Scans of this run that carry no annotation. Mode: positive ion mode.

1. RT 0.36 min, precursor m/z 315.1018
60.985 80
120.882 100

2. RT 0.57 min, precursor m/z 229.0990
56.991 31
60.045 23
66.985 33
77.041 21
97.992 22
99.001 100
100.010 50
114.995 54
119.034 21
155.897 71

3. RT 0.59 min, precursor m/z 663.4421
57.070 100
147.116 11
211.870 12
251.041 8
326.315 7
327.076 29
328.082 14
385.195 6
387.918 8
454.893 6

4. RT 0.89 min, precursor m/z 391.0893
54.986 37
56.964 57
81.000 65
82.981 28
84.960 15
98.974 61
107.015 17
108.995 47
111.010 100
125.026 33

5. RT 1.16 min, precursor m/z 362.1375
91.054 29
153.070 32
165.068 29
180.082 49
256.112 57
257.117 48
300.099 55
301.106 100
302.111 31
315.120 49

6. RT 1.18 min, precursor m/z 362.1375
180.081 27
241.084 28
242.095 37
254.095 31
255.100 43
256.111 70
270.126 40
300.101 54
301.104 100
316.128 53

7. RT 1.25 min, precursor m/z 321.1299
53.035 46
57.070 46
67.056 83
80.941 60
91.054 100
96.080 35
104.943 25
117.054 62
173.029 30
185.101 32

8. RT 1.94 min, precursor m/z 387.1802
50.993 4
65.010 2
69.006 4
77.013 77
78.016 7
79.029 39
91.032 14
103.035 29
105.052 100
106.055 10

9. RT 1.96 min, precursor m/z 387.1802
69.025 6
77.029 51
79.045 43
81.022 5
91.044 23
93.057 10
103.041 16
104.046 6
105.057 100
106.061 6

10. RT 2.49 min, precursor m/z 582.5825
55.063 9
57.080 100
58.074 8
70.077 36
71.098 31
81.083 4
85.115 7
88.090 30
95.101 4
311.346 4

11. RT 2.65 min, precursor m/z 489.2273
51.023 3
55.053 3
77.038 10
79.054 12
91.053 6
103.054 4
105.070 100
106.072 9
119.048 3

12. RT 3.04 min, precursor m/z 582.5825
55.063 12
57.080 100
67.066 8
70.077 50
71.098 28
83.099 12
85.115 7
87.059 7
88.091 44
89.094 9

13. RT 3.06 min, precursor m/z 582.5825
55.063 16
57.080 100
69.044 5
70.077 29
71.099 23
85.116 14
88.091 19
89.095 5
102.107 10
106.104 6

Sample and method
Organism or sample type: Antarctic bacteria
Mass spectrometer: Agilent QTOF
Treatment: lipopolysaccharide (LPS)
Medium: CGA
Data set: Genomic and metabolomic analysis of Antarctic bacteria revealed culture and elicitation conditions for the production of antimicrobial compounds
